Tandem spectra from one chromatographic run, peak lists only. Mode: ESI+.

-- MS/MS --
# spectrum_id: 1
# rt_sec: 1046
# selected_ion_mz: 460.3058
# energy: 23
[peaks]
97.1072|698
139.1158|611
202.0654|999
244.8911|510
256.8674|592
270.1779|588
439.3746|574

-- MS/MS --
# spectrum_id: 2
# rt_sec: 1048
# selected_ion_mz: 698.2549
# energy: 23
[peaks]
102.1276|999
138.0829|148
221.0844|235
239.0947|243
251.9569|170
266.0515|162
295.1032|379
369.1213|352
397.3289|242
509.4555|739
537.4871|275
561.7249|175

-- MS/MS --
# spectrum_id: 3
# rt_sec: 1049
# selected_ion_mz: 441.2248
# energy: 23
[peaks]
441.1904|51
441.2245|999
441.2978|56

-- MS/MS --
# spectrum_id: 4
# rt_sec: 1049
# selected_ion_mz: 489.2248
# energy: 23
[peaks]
151.8740|6
347.1594|6
418.9962|9
433.2498|11
459.5342|5
489.2246|999

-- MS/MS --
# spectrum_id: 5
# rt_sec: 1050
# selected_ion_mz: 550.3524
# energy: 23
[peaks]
66.9416|846
91.0980|999
190.9143|965
448.2675|921
488.5286|854
500.0130|881
500.5711|950

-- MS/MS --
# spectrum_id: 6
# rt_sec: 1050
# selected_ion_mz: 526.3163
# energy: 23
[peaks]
60.9886|62
107.9671|134
133.0859|108
167.9643|70
327.2009|155
413.8753|69
441.2244|999
456.2261|75

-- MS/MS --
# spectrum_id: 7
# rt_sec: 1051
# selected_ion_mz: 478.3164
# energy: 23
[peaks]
57.0339|856
118.8496|870
191.1151|999
235.8481|799
243.9097|763
303.0742|772
309.2889|794
382.9496|985

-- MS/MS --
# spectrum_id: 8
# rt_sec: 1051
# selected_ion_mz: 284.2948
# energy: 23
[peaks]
284.2946|999

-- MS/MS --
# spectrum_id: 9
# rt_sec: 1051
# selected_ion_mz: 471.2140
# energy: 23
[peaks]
62.9182|19
190.2333|18
449.1217|22
451.4222|21
471.2141|999

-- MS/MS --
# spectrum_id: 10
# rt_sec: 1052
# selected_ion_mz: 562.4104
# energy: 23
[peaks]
61.0888|841
62.8133|999
73.8500|755
85.8575|728
95.7460|838
100.3571|988
107.2607|901
132.1374|762
142.4661|779
173.5473|899
213.6056|772
359.5163|810
553.1505|976

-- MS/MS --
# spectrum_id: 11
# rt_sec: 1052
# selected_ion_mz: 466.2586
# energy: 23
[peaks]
50.0595|328
107.9666|664
276.8583|326
311.2445|308
381.1668|999

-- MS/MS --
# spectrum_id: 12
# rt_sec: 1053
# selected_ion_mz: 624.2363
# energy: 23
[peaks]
79.9092|726
94.0970|772
125.9643|860
203.8745|831
209.0080|900
369.1223|999
376.9060|771

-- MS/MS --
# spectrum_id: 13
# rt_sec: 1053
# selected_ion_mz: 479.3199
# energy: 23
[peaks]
253.1110|990
341.0165|999
369.0667|968
384.2607|847

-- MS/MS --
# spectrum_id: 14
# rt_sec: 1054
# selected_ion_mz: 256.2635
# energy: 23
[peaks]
256.1858|8
256.2632|999

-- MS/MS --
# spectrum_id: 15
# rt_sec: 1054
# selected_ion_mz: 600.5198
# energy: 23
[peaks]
96.9215|825
133.0865|999
415.2546|795
444.7375|704

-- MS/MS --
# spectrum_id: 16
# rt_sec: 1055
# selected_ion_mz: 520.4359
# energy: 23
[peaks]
97.0038|999
98.1290|780
247.2938|874
285.6874|793
300.0628|863
335.8759|800
466.0187|824
512.5262|838

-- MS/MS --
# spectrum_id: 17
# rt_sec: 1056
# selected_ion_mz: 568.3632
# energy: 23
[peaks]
65.0549|254
77.8974|232
216.0327|253
296.0832|271
296.1047|234
381.3564|267
483.2706|999
504.8727|254

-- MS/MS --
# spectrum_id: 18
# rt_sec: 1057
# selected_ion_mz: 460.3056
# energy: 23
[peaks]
58.0460|587
101.9097|589
102.1345|706
202.0656|999
227.2525|619
290.3318|637
391.4276|573
392.9590|643
392.9907|719

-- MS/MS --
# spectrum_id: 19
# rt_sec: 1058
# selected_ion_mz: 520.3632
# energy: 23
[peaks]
70.0417|587
73.9412|538
109.8416|573
202.0393|583
202.0658|999
234.9221|542
283.3158|634
322.7544|695
364.4251|646

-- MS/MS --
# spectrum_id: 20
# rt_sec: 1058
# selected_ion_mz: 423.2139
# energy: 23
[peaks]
82.0154|9
89.0597|20
111.1177|9
127.0789|11
133.0857|14
150.0666|9
423.2140|999

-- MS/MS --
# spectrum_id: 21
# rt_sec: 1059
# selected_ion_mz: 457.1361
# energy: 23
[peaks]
80.9478|999
86.9569|65
141.1690|74
171.0136|119
305.8286|82
307.0560|75
391.3062|107
399.1780|342
457.1351|166

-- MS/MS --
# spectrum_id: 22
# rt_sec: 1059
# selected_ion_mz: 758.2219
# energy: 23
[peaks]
102.1280|38
149.0451|80
167.0560|103
221.0848|160
225.0428|83
239.0950|200
281.0514|369
295.1031|59
299.0617|999
341.0182|122
355.0702|386
359.0285|292
415.0367|314
426.7650|34
429.0885|604
429.1234|45
475.0009|32
503.1079|511
700.8732|34
758.2225|77

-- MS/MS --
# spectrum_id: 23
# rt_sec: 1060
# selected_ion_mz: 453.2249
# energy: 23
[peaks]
81.0699|77
97.1134|33
155.1431|54
331.0525|34
453.2242|999

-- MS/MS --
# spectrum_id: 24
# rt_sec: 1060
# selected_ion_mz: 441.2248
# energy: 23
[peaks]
441.1913|43
441.2244|999
441.2974|56

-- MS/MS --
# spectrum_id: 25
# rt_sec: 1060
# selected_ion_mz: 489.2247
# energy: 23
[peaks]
54.9059|7
83.0161|6
133.8852|6
377.1877|14
433.2504|7
446.7913|7
449.4200|6
489.2247|999

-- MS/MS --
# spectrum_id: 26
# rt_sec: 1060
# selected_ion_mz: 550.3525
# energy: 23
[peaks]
64.9179|814
68.8921|795
77.8901|999
95.9463|793
168.8006|789
233.8145|956
305.8752|770
390.1066|915
506.3288|843
530.4778|988

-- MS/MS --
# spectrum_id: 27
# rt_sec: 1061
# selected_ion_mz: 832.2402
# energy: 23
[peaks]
187.1429|61
221.0849|128
225.0430|105
239.0950|119
281.0523|170
299.0623|296
355.0697|999
359.0293|77
388.7670|77
429.0895|117
468.1880|65
503.1056|84
541.8804|67
542.1833|69
772.5950|77

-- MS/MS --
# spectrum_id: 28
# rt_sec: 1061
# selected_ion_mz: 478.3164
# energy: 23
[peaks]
54.0127|947
63.9799|876
151.9227|868
182.0857|999
313.2649|862
467.5024|911

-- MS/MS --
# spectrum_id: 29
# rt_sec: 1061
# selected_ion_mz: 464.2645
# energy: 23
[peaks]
51.9880|602
108.9633|565
113.0799|549
202.0657|999
346.2498|569
393.2458|592
400.7892|583

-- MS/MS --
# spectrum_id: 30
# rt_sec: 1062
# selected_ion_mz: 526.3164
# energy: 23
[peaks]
89.0599|71
107.9666|133
116.1403|73
132.9627|72
177.1645|68
202.1810|79
212.9162|71
245.8317|83
327.2019|105
441.1879|82
441.2235|999
465.8422|73

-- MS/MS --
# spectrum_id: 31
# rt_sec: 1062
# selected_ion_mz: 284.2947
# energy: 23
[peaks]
284.2946|999

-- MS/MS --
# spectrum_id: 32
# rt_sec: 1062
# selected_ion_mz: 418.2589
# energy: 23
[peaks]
80.9845|764
84.9121|807
99.0695|816
104.9747|878
144.8140|767
201.0719|775
279.9274|987
337.1260|897
374.1846|815
391.9614|999

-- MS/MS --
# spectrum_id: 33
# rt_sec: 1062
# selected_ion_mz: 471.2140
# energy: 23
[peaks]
111.9943|23
116.1231|22
212.9160|21
221.9767|23
237.1330|27
242.9429|25
279.3055|23
324.9250|22
454.2217|29
471.2140|999

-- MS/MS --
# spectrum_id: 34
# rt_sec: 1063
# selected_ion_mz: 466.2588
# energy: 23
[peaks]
107.9668|565
108.1350|462
154.8569|399
164.1122|417
261.1150|454
293.0221|452
381.1671|999

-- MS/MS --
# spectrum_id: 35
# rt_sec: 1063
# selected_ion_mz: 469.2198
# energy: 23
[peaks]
75.0156|27
160.9609|21
163.0108|23
252.2747|24
258.2465|22
276.7709|24
293.9022|20
369.9367|22
469.2196|999

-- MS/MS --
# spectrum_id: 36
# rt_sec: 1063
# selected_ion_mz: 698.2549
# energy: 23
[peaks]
93.9619|126
102.1277|999
120.8913|111
221.0849|150
239.0943|188
260.9624|109
295.1033|422
329.9263|137
345.8965|113
369.1231|283
419.2046|118
425.3622|166
481.4267|194
509.4565|290

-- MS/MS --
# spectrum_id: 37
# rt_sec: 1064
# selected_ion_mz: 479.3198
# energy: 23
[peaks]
61.8872|876
63.0253|870
242.7630|917
245.9390|999
416.4042|846

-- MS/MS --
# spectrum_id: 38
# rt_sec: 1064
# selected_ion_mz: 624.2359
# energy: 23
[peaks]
120.0185|871
178.8168|838
482.2307|999

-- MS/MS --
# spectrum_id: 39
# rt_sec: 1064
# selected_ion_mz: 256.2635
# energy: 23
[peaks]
256.1855|9
256.2632|999

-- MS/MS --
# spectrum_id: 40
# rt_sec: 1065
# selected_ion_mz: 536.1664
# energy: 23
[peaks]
115.9623|263
237.1632|270
281.0508|430
299.0620|999
503.1100|305

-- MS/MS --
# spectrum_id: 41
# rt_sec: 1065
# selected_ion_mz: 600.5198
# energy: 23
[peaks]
63.9485|830
98.6499|732
105.9080|754
120.7200|669
129.7809|681
132.4793|802
133.0856|999
134.4037|732
141.5904|899
143.2772|840
172.4135|706
250.6602|736

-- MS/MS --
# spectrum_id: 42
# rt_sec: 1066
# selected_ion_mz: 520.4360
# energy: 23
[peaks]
87.9722|908
146.9133|831
324.1038|999
374.9289|829
390.3153|935
506.4440|832

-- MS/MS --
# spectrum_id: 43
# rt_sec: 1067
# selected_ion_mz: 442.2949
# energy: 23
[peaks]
65.0211|211
106.9340|197
118.1574|186
196.9285|207
228.1402|213
234.0742|184
241.8917|196
442.3004|999

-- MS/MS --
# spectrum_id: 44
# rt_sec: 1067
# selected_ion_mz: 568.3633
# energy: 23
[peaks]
87.9412|156
409.1189|162
465.3966|179
483.2690|999

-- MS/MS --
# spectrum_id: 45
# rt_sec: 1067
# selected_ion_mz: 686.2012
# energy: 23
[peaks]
79.0673|57
149.0457|82
218.9842|61
221.0854|101
222.2825|59
225.0424|95
239.0950|155
241.0919|63
299.0614|93
301.0586|98
343.0176|77
355.0693|335
356.0708|282
357.0675|339
359.0287|327
360.0295|135
361.0261|279
429.0888|599
430.0892|404
431.0864|999
686.2065|81

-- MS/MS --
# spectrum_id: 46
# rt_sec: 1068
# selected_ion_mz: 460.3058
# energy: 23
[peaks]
82.9449|979
156.0107|749
205.1791|848
290.9360|761
329.0612|897
354.2490|856
447.1684|684
460.3057|999

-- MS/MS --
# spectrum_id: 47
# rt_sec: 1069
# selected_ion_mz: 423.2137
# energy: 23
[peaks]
52.0500|10
71.0855|9
89.0597|16
152.8346|10
184.9601|10
269.2745|9
283.1758|10
423.2140|999

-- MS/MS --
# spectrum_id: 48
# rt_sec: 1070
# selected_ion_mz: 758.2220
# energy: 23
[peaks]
149.0450|187
167.0556|75
221.0849|171
225.0437|89
239.0955|260
263.7453|35
267.2613|37
281.0509|427
295.1039|94
299.0616|999
320.2602|38
341.0192|97
355.0699|474
359.0284|379
369.1234|58
378.3505|42
415.0358|380
429.0884|597
475.0066|40
503.1068|578
545.8314|39
605.4105|38
684.4917|38
758.2226|95

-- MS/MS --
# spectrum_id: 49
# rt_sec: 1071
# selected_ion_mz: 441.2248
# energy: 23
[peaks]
441.1913|44
441.2243|999
441.2979|49

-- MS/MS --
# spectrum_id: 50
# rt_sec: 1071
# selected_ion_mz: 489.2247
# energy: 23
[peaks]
64.9775|6
66.9968|6
76.8766|7
334.3327|6
377.1860|7
400.9874|6
418.9919|6
433.2487|8
489.2244|999

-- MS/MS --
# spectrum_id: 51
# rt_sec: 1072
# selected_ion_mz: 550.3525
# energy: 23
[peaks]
61.2195|786
65.8472|899
77.2728|755
77.3089|782
93.7373|766
295.3047|999
515.1400|845

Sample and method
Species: Homo sapiens
Acquired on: Thermo Orbitrap Exploris 240
Treatment: HCMV infection (TB40/E-GFP)
Time: 48 hours post infection
Strain: HFF-hTERT fibroblasts
Material: cultured fibroblast cells
Run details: chromatography: Reversed phase; Phenomenex Kinetex C18 (100 x 2.1mm,2.6um)
Data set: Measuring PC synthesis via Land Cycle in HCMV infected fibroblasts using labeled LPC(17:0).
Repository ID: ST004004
